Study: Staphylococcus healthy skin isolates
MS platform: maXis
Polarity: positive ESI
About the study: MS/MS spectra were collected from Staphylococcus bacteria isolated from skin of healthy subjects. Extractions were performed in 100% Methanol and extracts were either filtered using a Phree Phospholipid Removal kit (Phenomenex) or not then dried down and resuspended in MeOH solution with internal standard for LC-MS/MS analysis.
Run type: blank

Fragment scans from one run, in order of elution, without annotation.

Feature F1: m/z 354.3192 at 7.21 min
354.3221 (72), 350.3109 (6), 349.3132 (12), 338.3346 (6), 333.3240 (11), 332.3134 (18), 331.3035 (100), 314.3036 (7), 313.2909 (11), 311.1717 (6), 245.2179 (7), 240.0617 (6), 237.0648 (6), 223.1024 (6), 145.9891 (5), 131.0871 (8), 127.1501 (6), 113.0789 (7), 99.0600 (6), 87.0242 (8), 85.1018 (6), 77.0028 (7)

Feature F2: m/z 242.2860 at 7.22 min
242.2839 (100), 241.0963 (14)

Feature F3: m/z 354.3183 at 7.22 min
354.3193 (100), 332.3076 (32), 332.2728 (23), 331.2999 (89), 313.3074 (26), 195.2135 (7), 186.1211 (8), 173.0970 (10), 168.1718 (8), 149.0830 (8), 147.0800 (7), 131.0850 (16), 129.1209 (8), 127.1439 (8), 117.0733 (12), 117.0585 (7), 111.1165 (8), 107.0612 (9), 99.0632 (12), 98.0477 (7), 97.0471 (9), 95.0219 (7)

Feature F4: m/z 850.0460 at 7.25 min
850.0346 (33), 829.7295 (9), 809.0270 (21), 808.9815 (10), 808.0013 (100), 696.0281 (9), 581.9648 (7), 543.9782 (12), 519.2608 (8), 511.9565 (12), 436.9568 (8), 432.9583 (11), 431.9409 (9), 407.2745 (9), 391.8521 (12), 372.2096 (13), 347.9787 (9), 333.9582 (13), 258.9597 (10), 254.9702 (11), 253.9171 (9), 245.9238 (12)

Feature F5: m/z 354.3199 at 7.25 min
354.3217 (93), 350.3122 (10), 349.3194 (11), 333.3136 (7), 332.3081 (37), 331.3024 (100), 313.2990 (29), 313.2566 (15), 313.2141 (18), 283.2303 (11), 238.8306 (7), 237.1899 (7), 230.1362 (9), 177.1092 (9), 173.1457 (8), 147.0841 (14), 135.1151 (11), 131.0909 (25), 113.0280 (13), 107.0476 (6), 99.0668 (32), 95.0158 (12)

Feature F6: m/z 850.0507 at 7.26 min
850.0554 (49), 810.0047 (10), 808.9938 (12), 808.8359 (8), 808.0073 (100), 807.9133 (9), 807.8762 (16), 752.6256 (13), 675.8751 (9), 627.9571 (10), 495.9744 (13), 472.9544 (9), 471.0593 (12), 431.9261 (10), 339.9207 (12), 331.2835 (12), 328.9768 (11), 324.7180 (8), 299.9183 (9), 291.9453 (15), 279.0415 (13), 248.9348 (12)

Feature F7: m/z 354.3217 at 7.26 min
354.3225 (100), 349.3395 (6), 332.3077 (33), 331.3029 (97), 330.2783 (8), 314.2865 (11), 313.2956 (14), 311.2792 (7), 295.2877 (7), 210.1611 (8), 185.1380 (7), 169.0894 (11), 165.1166 (12), 148.0759 (9), 147.0844 (20), 131.0943 (15), 127.1015 (10), 119.9067 (9), 115.0512 (6), 111.0611 (12), 99.0649 (13), 76.0312 (6)

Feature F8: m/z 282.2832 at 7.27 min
282.2811 (100), 277.8461 (9), 265.2494 (45), 248.2350 (11), 246.1036 (10), 242.1322 (9), 184.1738 (11), 163.1476 (11), 156.1342 (7), 121.1036 (10), 114.0916 (24), 107.9613 (3), 95.0854 (12), 93.0717 (15)

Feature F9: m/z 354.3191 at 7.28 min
354.3205 (52), 349.3120 (17), 333.3022 (6), 332.3095 (9), 331.3050 (100), 331.2493 (8), 329.2776 (5), 329.2383 (7), 325.9395 (8), 314.2908 (5), 313.2997 (18), 309.0584 (7), 295.2849 (16), 293.2265 (8), 272.3199 (5), 235.1299 (6), 146.0978 (7), 142.1286 (7), 137.0799 (7), 97.0430 (7), 95.0168 (10), 79.0216 (6)

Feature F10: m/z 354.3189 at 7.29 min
354.3204 (100), 348.1097 (6), 338.3448 (5), 333.3007 (7), 332.3150 (17), 331.3019 (66), 331.2235 (5), 313.2927 (13), 303.2732 (7), 297.1020 (7), 295.2885 (8), 275.2390 (8), 247.2458 (6), 243.2002 (6), 231.1648 (7), 150.1077 (6), 148.0876 (5), 135.0869 (8), 131.0959 (7), 99.0617 (8), 99.0514 (9), 97.0475 (8)

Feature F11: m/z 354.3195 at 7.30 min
354.3212 (67), 333.3041 (7), 332.3132 (23), 332.2228 (5), 331.3004 (100), 329.2888 (5), 315.2758 (6), 314.2931 (6), 313.2936 (14), 297.2142 (5), 147.0836 (8), 145.1030 (5), 135.0874 (5), 131.0905 (17), 129.0794 (5), 117.0587 (5), 113.0774 (5), 111.0649 (4), 100.0608 (5), 99.0615 (7), 96.0141 (6), 89.0458 (5)

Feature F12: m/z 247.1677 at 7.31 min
247.1703 (100), 234.0907 (19), 215.1711 (7), 206.1430 (14), 205.0960 (15), 124.0889 (15), 124.0682 (29)

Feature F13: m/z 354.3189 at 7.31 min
354.3204 (63), 333.3096 (4), 332.3087 (21), 332.2423 (5), 331.3056 (100), 314.2948 (8), 313.2865 (9), 290.2568 (5), 275.2278 (4), 255.1780 (4), 253.2995 (4), 237.1016 (6), 195.1211 (5), 193.0944 (4), 180.0020 (4), 161.1015 (7), 147.0862 (4), 132.0918 (4), 121.0686 (8), 117.0739 (5), 117.0641 (5), 101.0432 (6)

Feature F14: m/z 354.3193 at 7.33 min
354.3163 (100), 332.3100 (42), 331.3069 (81), 328.8795 (11), 315.3204 (11), 313.2961 (23), 313.0142 (9), 294.2659 (10), 245.2320 (10), 243.2146 (11), 237.0100 (13), 231.1791 (12), 165.0943 (12), 163.1216 (10), 142.9613 (12), 135.0874 (10), 127.0838 (18), 117.0817 (16), 113.0774 (21), 99.0588 (12), 95.0141 (31), 93.0345 (12)

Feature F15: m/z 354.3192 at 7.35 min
354.3171 (81), 349.2991 (20), 333.3053 (17), 332.2960 (39), 331.3049 (100), 330.9733 (14), 318.9983 (12), 313.2925 (18), 313.2297 (16), 293.2547 (10), 245.2227 (12), 230.1259 (11), 171.1206 (13), 144.0889 (14), 131.0902 (18), 121.0635 (15), 119.0534 (15), 117.0769 (32), 113.0786 (10), 99.0570 (13), 95.0081 (16), 77.0090 (17)

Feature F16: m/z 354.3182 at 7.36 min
354.3217 (67), 349.3167 (10), 333.2904 (5), 332.3062 (33), 331.3036 (100), 331.2299 (8), 319.1643 (7), 316.9416 (5), 314.2859 (6), 313.2889 (23), 303.2677 (4), 276.8809 (4), 235.2427 (6), 222.0610 (5), 163.1059 (5), 135.0871 (6), 133.1047 (4), 131.0874 (13), 117.0770 (10), 113.0796 (7), 103.0593 (5), 95.0165 (33)

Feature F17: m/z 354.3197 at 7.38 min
354.3184 (71), 350.3360 (5), 349.3164 (11), 333.2806 (5), 332.3015 (35), 331.3025 (100), 313.2906 (19), 313.2644 (13), 295.2891 (5), 259.2004 (5), 233.1930 (9), 161.1010 (6), 148.0827 (5), 145.1096 (7), 135.0842 (5), 131.0807 (6), 129.0745 (6), 127.1411 (4), 117.0704 (7), 107.0537 (8), 97.0322 (7), 95.0142 (7)

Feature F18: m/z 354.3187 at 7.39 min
354.3221 (62), 349.3107 (8), 345.8863 (5), 332.3028 (34), 331.3030 (100), 314.3151 (8), 313.2973 (21), 311.2803 (7), 307.0528 (5), 286.3452 (5), 272.7730 (5), 253.2887 (7), 188.1575 (5), 177.0507 (7), 145.1058 (8), 141.1104 (5), 135.0840 (7), 131.0902 (5), 131.0497 (6), 113.0776 (5), 97.1022 (5), 93.0379 (7)

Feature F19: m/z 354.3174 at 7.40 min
354.3129 (49), 343.9199 (4), 340.6531 (7), 333.3003 (6), 333.2721 (5), 332.2915 (18), 331.3009 (100), 331.2405 (6), 319.2972 (4), 314.2974 (3), 313.2906 (15), 309.0675 (8), 273.2056 (3), 271.0580 (5), 253.2955 (7), 227.2086 (5), 140.1466 (6), 131.0827 (10), 114.0735 (7), 97.0975 (6), 95.0206 (20), 79.0212 (9)

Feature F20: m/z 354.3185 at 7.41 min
354.3216 (100), 351.3222 (9), 349.3075 (8), 336.2992 (7), 333.3060 (20), 332.2974 (26), 332.2405 (7), 332.1164 (7), 331.3040 (91), 329.2856 (7), 314.3109 (10), 283.0982 (9), 269.1863 (8), 177.9924 (9), 161.0855 (14), 145.1158 (9), 142.9041 (7), 131.1702 (9), 121.0673 (11), 113.0677 (9), 97.1014 (8), 93.0332 (11)

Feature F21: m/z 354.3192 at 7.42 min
354.3180 (90), 349.3121 (4), 333.3083 (7), 332.3042 (17), 331.3032 (100), 314.2770 (8), 313.2942 (30), 312.0379 (4), 295.2909 (4), 213.1704 (5), 147.0863 (11), 145.0669 (4), 143.0850 (6), 131.0865 (4), 118.0849 (6), 117.0758 (10), 113.0820 (8), 112.1181 (4), 111.1103 (7), 100.0670 (4), 95.0171 (5), 89.0454 (6)

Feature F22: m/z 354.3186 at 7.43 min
354.3181 (90), 349.3137 (10), 333.2972 (5), 332.3090 (23), 331.3022 (100), 314.2913 (5), 313.2914 (7), 310.2882 (3), 271.2499 (3), 231.1472 (3), 229.2023 (5), 207.1050 (4), 198.2307 (4), 147.0853 (7), 131.0936 (9), 127.0845 (6), 117.0742 (8), 111.1060 (3), 109.1025 (3), 107.0538 (3), 99.0668 (3), 95.0045 (3)

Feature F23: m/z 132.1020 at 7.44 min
132.1019 (100), 86.0880 (34)

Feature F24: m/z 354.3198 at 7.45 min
354.3189 (84), 349.3101 (14), 333.3121 (11), 333.2607 (6), 332.3091 (21), 331.3018 (100), 331.0584 (6), 314.2949 (14), 313.2957 (12), 302.0799 (6), 297.1207 (6), 177.0832 (7), 149.0971 (7), 148.0849 (6), 147.0878 (10), 145.1058 (5), 135.0761 (4), 131.0848 (7), 131.0700 (7), 117.0758 (10), 113.0716 (8), 95.0143 (8)

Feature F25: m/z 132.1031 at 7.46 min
132.1010 (100), 121.9652 (25)

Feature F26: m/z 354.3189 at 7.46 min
354.3149 (100), 352.1616 (4), 350.3247 (6), 350.2953 (4), 349.1515 (5), 332.3012 (26), 332.2622 (8), 331.3018 (84), 331.2329 (7), 329.2925 (5), 314.3062 (4), 313.2901 (20), 253.2433 (5), 193.1175 (8), 166.1725 (6), 147.0811 (5), 132.0726 (7), 131.0881 (6), 117.0708 (7), 113.0324 (5), 99.0698 (6), 77.0035 (9)

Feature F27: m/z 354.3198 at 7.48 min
354.3173 (85), 349.3094 (8), 333.2951 (13), 332.3022 (36), 331.3019 (100), 331.2379 (8), 331.1920 (5), 313.2973 (23), 301.2695 (5), 290.2557 (9), 158.1895 (5), 145.0957 (5), 128.0938 (6), 121.0622 (7), 117.0820 (6), 115.0602 (8), 101.0590 (6), 101.0394 (7), 99.0583 (7), 97.0856 (7), 95.0158 (6), 77.0059 (5)

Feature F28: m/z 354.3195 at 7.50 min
354.3163 (100), 349.3119 (16), 333.3247 (7), 332.6637 (7), 332.3065 (45), 331.3030 (96), 331.2285 (9), 330.9921 (8), 329.3339 (6), 314.3044 (9), 313.2903 (11), 313.2503 (10), 230.1408 (6), 164.8941 (8), 147.0776 (6), 131.0847 (10), 124.0911 (7), 121.0643 (9), 117.0767 (6), 113.0783 (6), 107.0570 (7), 97.1010 (10)

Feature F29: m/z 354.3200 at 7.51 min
354.3248 (60), 349.3143 (10), 349.2267 (6), 332.3103 (22), 331.3003 (100), 313.2953 (19), 313.2584 (4), 295.2058 (4), 235.2454 (4), 228.2300 (5), 211.0529 (6), 167.1200 (4), 147.0750 (6), 143.0911 (4), 132.0927 (4), 125.1131 (4), 121.0598 (5), 115.0581 (4), 113.0782 (7), 111.1140 (7), 103.0437 (4), 77.0049 (5)

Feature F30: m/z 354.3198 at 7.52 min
354.3197 (83), 352.3185 (8), 349.3143 (9), 332.3081 (46), 332.2194 (8), 331.3847 (11), 331.3034 (100), 313.2938 (20), 295.2862 (7), 261.2327 (7), 258.0724 (7), 253.2962 (10), 245.2347 (8), 219.1133 (8), 147.0886 (11), 113.0790 (8), 111.0609 (10), 97.1032 (7), 97.0446 (8), 97.0290 (10), 96.0203 (8), 77.0231 (8)

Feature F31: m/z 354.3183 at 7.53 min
354.3209 (99), 349.2482 (4), 348.8998 (4), 333.2970 (8), 332.3068 (29), 331.3020 (100), 314.2920 (8), 313.2906 (24), 295.2715 (4), 231.2237 (4), 230.1527 (5), 230.1251 (5), 163.0735 (7), 148.0915 (7), 135.0792 (5), 131.0858 (7), 127.0953 (6), 117.0729 (4), 95.0154 (6), 81.0671 (4), 79.0216 (5), 77.0087 (5)

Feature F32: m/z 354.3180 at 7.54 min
354.3196 (97), 350.3214 (4), 333.3127 (5), 333.2763 (7), 332.3088 (30), 332.2535 (7), 331.2981 (100), 313.2887 (25), 288.2338 (4), 252.2813 (5), 173.1328 (6), 172.1197 (6), 148.0931 (4), 147.0837 (4), 145.1080 (6), 135.0580 (6), 131.0851 (7), 118.0775 (5), 117.0735 (11), 97.1072 (8), 89.0430 (4), 89.0284 (5)

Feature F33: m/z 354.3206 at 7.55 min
354.3174 (77), 352.1634 (7), 350.3027 (10), 349.3260 (6), 336.3184 (8), 332.2886 (10), 331.3003 (100), 314.3146 (8), 313.2922 (38), 313.2638 (7), 313.1536 (5), 299.1248 (8), 298.9474 (6), 231.2088 (6), 141.1148 (6), 131.0926 (6), 127.0929 (7), 125.0661 (10), 117.0689 (8), 101.0449 (7), 93.0353 (8), 77.0093 (7)

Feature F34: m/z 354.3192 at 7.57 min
354.3221 (89), 349.3011 (16), 332.3033 (39), 332.2364 (7), 331.3032 (100), 313.2887 (30), 313.2118 (4), 183.1591 (4), 155.1834 (4), 149.0695 (5), 143.1143 (5), 135.0937 (7), 131.0863 (5), 117.0774 (6), 113.0196 (4), 107.0553 (4), 101.0458 (4), 99.0597 (5), 98.0492 (5), 97.0419 (4), 95.0165 (4), 77.0098 (5)

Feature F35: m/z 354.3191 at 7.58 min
354.3230 (85), 352.2119 (7), 350.3043 (4), 349.3072 (5), 333.3044 (14), 332.3266 (6), 331.3015 (100), 314.3101 (5), 313.2925 (18), 289.1104 (5), 267.2511 (5), 243.2092 (8), 220.1713 (7), 214.0716 (4), 162.0583 (5), 131.0918 (13), 121.0651 (5), 119.0720 (5), 111.0612 (6), 99.0585 (6), 97.0477 (6), 95.0139 (8)

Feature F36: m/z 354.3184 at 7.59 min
354.3207 (100), 350.2855 (11), 332.3655 (8), 332.3024 (28), 332.2443 (8), 331.3033 (88), 331.2419 (11), 313.2822 (29), 307.9647 (9), 258.2727 (9), 254.2943 (8), 231.2105 (10), 147.0963 (9), 147.0820 (11), 127.0978 (8), 124.0855 (8), 123.1197 (11), 117.0729 (18), 111.1188 (8), 99.0643 (14), 95.0184 (11), 89.0468 (11)

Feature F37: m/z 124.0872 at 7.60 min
124.0878 (100), 115.9675 (9)

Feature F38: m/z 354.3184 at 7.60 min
354.3192 (100), 333.3102 (6), 332.3050 (30), 332.2622 (6), 331.3060 (90), 329.2992 (6), 314.2982 (9), 313.2965 (17), 303.2513 (5), 295.2820 (13), 254.2934 (5), 249.2231 (7), 183.1181 (6), 179.0616 (6), 163.1157 (6), 149.1080 (7), 144.0609 (5), 131.0891 (6), 128.1032 (7), 117.0758 (6), 97.1021 (7), 95.0179 (6)

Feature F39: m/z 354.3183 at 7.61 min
354.3198 (54), 352.1309 (4), 349.3046 (13), 334.0114 (4), 332.3045 (25), 331.3019 (100), 330.3139 (4), 314.2936 (6), 314.2668 (3), 313.2829 (9), 285.1320 (4), 253.2894 (5), 219.1766 (3), 167.1156 (5), 163.1223 (3), 163.1025 (6), 149.0876 (7), 117.0740 (4), 114.0830 (4), 103.0569 (3), 95.0143 (8), 89.0430 (5)

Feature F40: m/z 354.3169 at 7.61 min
354.3214 (79), 349.3103 (15), 340.2538 (4), 333.2995 (6), 332.3064 (25), 331.6741 (3), 331.3019 (100), 331.2275 (7), 314.2948 (7), 313.2848 (16), 313.2447 (5), 285.1887 (5), 222.0496 (7), 181.1972 (6), 149.0818 (5), 148.0859 (3), 142.1759 (4), 135.0701 (4), 117.0781 (8), 113.0834 (5), 111.1213 (4), 95.0160 (5)

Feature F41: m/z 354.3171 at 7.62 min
354.3196 (100), 349.2963 (6), 338.3381 (5), 333.3210 (7), 332.3036 (34), 331.3030 (97), 331.2306 (8), 314.2962 (7), 313.2841 (14), 272.2556 (3), 261.2075 (4), 167.1160 (4), 149.1009 (9), 147.0884 (5), 141.1046 (4), 131.0910 (15), 122.0547 (6), 121.0676 (6), 117.0749 (16), 97.1018 (6), 95.0175 (4), 89.0379 (4)

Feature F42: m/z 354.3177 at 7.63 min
354.3170 (100), 349.3142 (12), 333.2819 (9), 332.2980 (25), 331.3015 (78), 314.2989 (5), 313.2855 (27), 309.0671 (6), 298.9930 (5), 295.2853 (6), 285.2479 (6), 253.2844 (6), 249.1804 (7), 243.1816 (5), 167.1293 (8), 163.1113 (5), 141.0809 (5), 131.0938 (8), 117.0718 (7), 109.0622 (5), 99.0601 (5), 95.0186 (8)

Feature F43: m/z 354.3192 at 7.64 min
354.3190 (100), 349.3288 (5), 333.2988 (7), 332.3107 (22), 331.3030 (49), 331.2470 (4), 331.1532 (5), 329.2985 (5), 314.2930 (10), 313.2947 (20), 311.2771 (4), 295.2810 (10), 215.0065 (6), 201.1264 (4), 161.1044 (5), 147.0605 (5), 135.0858 (7), 131.0819 (5), 117.0740 (10), 113.0784 (4), 111.0565 (8), 101.0438 (6)

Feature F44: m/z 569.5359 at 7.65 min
550.5338 (60), 510.1618 (60), 376.9455 (86), 363.1840 (63), 332.2997 (60), 331.3055 (100), 317.2361 (23), 311.3157 (75), 297.0440 (81), 242.2890 (49), 239.2272 (74), 221.1194 (72), 131.0954 (68)

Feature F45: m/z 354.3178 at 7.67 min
350.3130 (11), 333.2825 (19), 332.3031 (41), 332.2688 (12), 331.3064 (100), 331.2166 (16), 331.1578 (12), 313.2705 (12), 296.2851 (12), 295.2626 (16), 244.2184 (23), 201.8740 (19), 193.1952 (12), 177.1342 (13), 167.1114 (20), 149.0946 (14), 147.0618 (17), 135.0744 (22), 101.0440 (13), 97.1019 (18), 97.0524 (23), 77.0066 (19)

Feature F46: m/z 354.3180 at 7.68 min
354.3176 (58), 349.2997 (10), 333.3034 (18), 332.3015 (34), 331.3039 (100), 331.1875 (6), 329.2818 (5), 314.3089 (5), 313.2829 (13), 295.2441 (5), 289.2439 (5), 253.2977 (5), 245.2144 (5), 219.1068 (6), 195.2132 (7), 187.1428 (5), 147.0824 (13), 145.0989 (7), 129.0762 (11), 99.0629 (22), 98.0457 (5), 95.0160 (8)

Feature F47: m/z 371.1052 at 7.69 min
371.1042 (39), 359.0043 (2), 356.0788 (42), 355.0749 (100), 355.0059 (6), 323.6527 (5), 304.9792 (7), 302.9951 (10), 300.0349 (5), 299.0636 (10), 287.9990 (8), 285.0044 (28), 284.0266 (8), 283.0111 (8), 268.9840 (13), 267.2582 (4), 266.9953 (25), 251.9793 (9), 225.0081 (7), 196.8717 (10), 107.9526 (10)

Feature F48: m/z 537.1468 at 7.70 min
373.0909 (30), 372.1003 (34), 371.1032 (100), 371.0001 (15), 357.0741 (9), 356.0762 (16), 356.0541 (12), 355.0707 (60), 300.0399 (9), 299.0578 (27), 297.0839 (8), 285.0056 (30), 282.0547 (10), 281.0490 (10), 227.0417 (11), 227.0178 (8), 226.0439 (15), 225.0521 (14), 224.0536 (9), 223.0690 (28), 209.0620 (8), 177.0551 (8)

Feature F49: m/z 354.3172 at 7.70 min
354.3193 (81), 349.3077 (9), 333.2919 (5), 333.2642 (3), 332.3025 (28), 331.3041 (100), 331.2054 (5), 314.2931 (4), 313.2966 (19), 313.2573 (14), 295.2668 (8), 285.2659 (4), 131.0855 (10), 129.0789 (4), 124.0893 (5), 117.0690 (5), 113.0812 (6), 100.0647 (4), 97.0455 (5), 95.0145 (7), 93.0401 (4), 89.0437 (6)

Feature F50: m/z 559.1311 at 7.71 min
559.1266 (100), 419.0443 (3), 384.6533 (3), 375.1081 (5), 373.1021 (17), 372.0447 (3), 357.0682 (11), 355.0537 (4), 333.1747 (3), 302.0596 (5), 301.0417 (4), 299.0800 (5), 287.0221 (5), 285.0244 (3), 227.0559 (5), 226.0451 (4), 225.0703 (4), 225.0318 (10), 224.0607 (4), 191.0751 (4), 138.9088 (3), 137.0631 (7)

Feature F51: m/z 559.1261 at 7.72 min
559.1334 (100), 498.9872 (9), 396.1697 (10), 375.1007 (14), 374.1103 (10), 373.0960 (16), 373.0432 (16), 372.0769 (15), 371.0951 (9), 358.0448 (8), 326.7457 (9), 300.0649 (9), 299.0450 (10), 287.0119 (11), 284.9980 (9), 268.9895 (11), 268.0217 (12), 267.0016 (12), 251.0958 (15), 233.1656 (9), 232.0484 (14), 225.0681 (15)

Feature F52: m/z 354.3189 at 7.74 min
354.3199 (100), 350.3084 (5), 349.3178 (13), 347.6787 (5), 333.3124 (10), 332.3039 (37), 331.3018 (80), 313.2962 (41), 287.2786 (5), 201.1645 (8), 181.1300 (5), 177.1313 (5), 167.1850 (7), 149.1348 (4), 131.0863 (6), 121.0666 (8), 117.0733 (20), 111.1168 (8), 111.0500 (6), 101.0428 (11), 99.0648 (7), 95.0185 (10)

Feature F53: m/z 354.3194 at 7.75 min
354.3182 (100), 349.3192 (14), 333.2896 (9), 332.2998 (16), 331.3025 (67), 329.2600 (6), 314.3051 (6), 314.2826 (5), 313.2911 (14), 313.2333 (6), 296.2798 (6), 295.2776 (7), 147.0801 (11), 141.1023 (6), 103.0583 (10), 101.0446 (7), 99.1153 (8), 99.0640 (5), 97.1050 (13), 95.0178 (7), 93.0403 (5), 80.9467 (5)

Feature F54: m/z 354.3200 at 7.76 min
354.3183 (83), 349.3111 (9), 333.3186 (4), 332.3096 (39), 331.3068 (100), 331.2617 (29), 313.2966 (23), 313.2529 (9), 296.2832 (6), 295.2760 (4), 290.2566 (6), 271.2506 (4), 148.0760 (5), 133.1053 (5), 131.0673 (6), 121.0589 (5), 117.0750 (5), 111.1191 (6), 101.0433 (4), 99.0591 (8), 95.0214 (6), 89.0415 (5)

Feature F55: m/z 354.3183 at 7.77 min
354.3185 (70), 349.3182 (12), 333.3080 (5), 332.3102 (29), 332.2706 (7), 331.3015 (100), 313.2956 (18), 273.2357 (7), 261.2373 (5), 201.1702 (6), 190.0958 (5), 167.1895 (5), 148.0798 (6), 147.0915 (13), 145.1049 (6), 132.1003 (5), 131.0917 (11), 117.0714 (4), 113.0683 (8), 101.0426 (5), 99.0647 (6), 97.0944 (4)

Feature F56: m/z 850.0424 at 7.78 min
810.0228 (13), 809.9616 (9), 809.0339 (16), 808.8831 (14), 808.0624 (8), 807.9987 (100), 678.0092 (13), 677.9637 (14), 676.9926 (10), 675.9711 (22), 646.4467 (14), 563.9033 (8), 562.9493 (11), 451.9578 (23), 416.9108 (9), 411.9092 (13), 339.9430 (8), 320.9298 (9), 299.9174 (22), 298.9147 (16), 297.8456 (9), 237.9754 (15)

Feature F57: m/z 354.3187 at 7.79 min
354.3171 (78), 350.2935 (5), 349.2779 (5), 333.3146 (7), 332.3081 (24), 331.3067 (100), 315.2979 (5), 314.3049 (8), 313.2950 (17), 311.2760 (6), 251.1972 (4), 205.1711 (4), 164.9289 (4), 160.1585 (5), 130.0694 (4), 128.9976 (4), 119.0531 (5), 117.0718 (5), 99.0641 (7), 95.0180 (10), 89.0410 (6), 77.0038 (5)

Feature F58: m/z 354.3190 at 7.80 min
354.3172 (86), 349.3146 (9), 333.3080 (6), 332.3168 (10), 331.3031 (100), 331.2454 (13), 329.2862 (5), 314.3080 (8), 313.2903 (20), 310.0443 (5), 296.2902 (6), 251.2776 (10), 225.2098 (6), 145.0881 (6), 131.0865 (10), 129.0723 (4), 117.0741 (6), 113.0780 (4), 99.0272 (4), 98.1067 (5), 85.1051 (4), 79.0230 (5)

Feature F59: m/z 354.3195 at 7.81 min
354.3193 (81), 352.2177 (4), 349.3178 (9), 349.2920 (4), 333.3405 (4), 332.2816 (9), 331.3047 (100), 314.2884 (8), 313.2872 (12), 285.2799 (4), 247.2100 (5), 164.1224 (4), 147.0844 (15), 133.0810 (4), 131.0873 (11), 118.0711 (4), 117.0724 (8), 113.0742 (7), 111.1198 (19), 107.0513 (9), 99.0568 (4), 95.0156 (5)

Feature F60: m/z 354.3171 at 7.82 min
354.3213 (100), 349.3119 (19), 333.3049 (20), 333.2334 (6), 332.3051 (24), 331.3002 (89), 331.2252 (6), 314.2975 (20), 313.2959 (15), 295.2798 (9), 285.2623 (5), 222.0306 (5), 149.1043 (6), 147.0892 (11), 139.1458 (5), 131.0938 (7), 118.0753 (5), 117.0695 (9), 113.0818 (10), 99.0529 (11), 97.0460 (7), 95.0189 (7)
